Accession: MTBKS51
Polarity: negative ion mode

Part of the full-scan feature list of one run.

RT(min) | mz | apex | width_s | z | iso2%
11.44 | 172.872 | 1.5e1 | 5 | - | -
11.44 | 125.877 | 1.0e1 | 4 | - | -
11.45 | 103.922 | 1.9e1 | 7 | - | -
11.45 | 297.155 | 1.8e1 | 10 | - | -
11.45 | 143.995 | 6.1e0 | 4 | - | -
11.47 | 137.011 | 3.9e1 | 15 | - | -
11.47 | 117.930 | 3.5e1 | 5 | - | -
11.47 | 134.994 | 1.5e1 | 5 | - | -
11.47 | 200.869 | 1.1e1 | 5 | - | -
11.48 | 622.452 | 7.1e0 | 9 | - | -
11.48 | 127.934 | 7.1e0 | 4 | - | -
11.49 | 559.324 | 1.1e1 | 6 | - | -
11.50 | 101.934 | 1.7e1 | 7 | - | -
11.52 | 173.873 | 1.5e1 | 5 | - | -
11.53 | 114.937 | 2.2e1 | 9 | - | -
11.53 | 118.995 | 1.1e1 | 3 | - | -
11.53 | 217.867 | 9.4e0 | 8 | - | -
11.53 | 128.933 | 7.5e0 | 6 | - | -
11.55 | 144.930 | 3.4e1 | 6 | - | -
11.56 | 136.897 | 1.1e1 | 4 | - | -
11.57 | 505.281 | 1.4e1 | 3 | - | -
11.57 | 216.860 | 1.2e1 | 5 | - | -
11.58 | 162.988 | 1.4e1 | 7 | - | -
11.58 | 187.850 | 6.1e0 | 3 | - | -
11.59 | 145.934 | 1.9e1 | 14 | - | -
11.60 | 187.982 | 8.1e0 | 5 | - | -
11.61 | 485.302 | 1.5e1 | 2 | - | -
11.61 | 621.429 | 1.1e1 | 6 | - | -
11.62 | 172.868 | 1.4e1 | 5 | - | -
11.63 | 137.014 | 3.5e1 | 15 | - | -
11.63 | 199.856 | 1.7e1 | 5 | - | -
11.63 | 134.993 | 1.2e1 | 5 | - | -
11.64 | 206.974 | 2.0e1 | 8 | - | -
11.64 | 161.918 | 5.1e0 | 6 | - | -
11.65 | 136.895 | 7.7e0 | 5 | - | -
11.66 | 125.936 | 4.2e1 | 3 | - | -
11.66 | 187.857 | 7.1e0 | 2 | - | -
11.67 | 178.984 | 1.1e1 | 6 | - | -
11.67 | 112.988 | 1.0e1 | 9 | - | -
11.68 | 189.859 | 7.6e0 | 5 | - | -
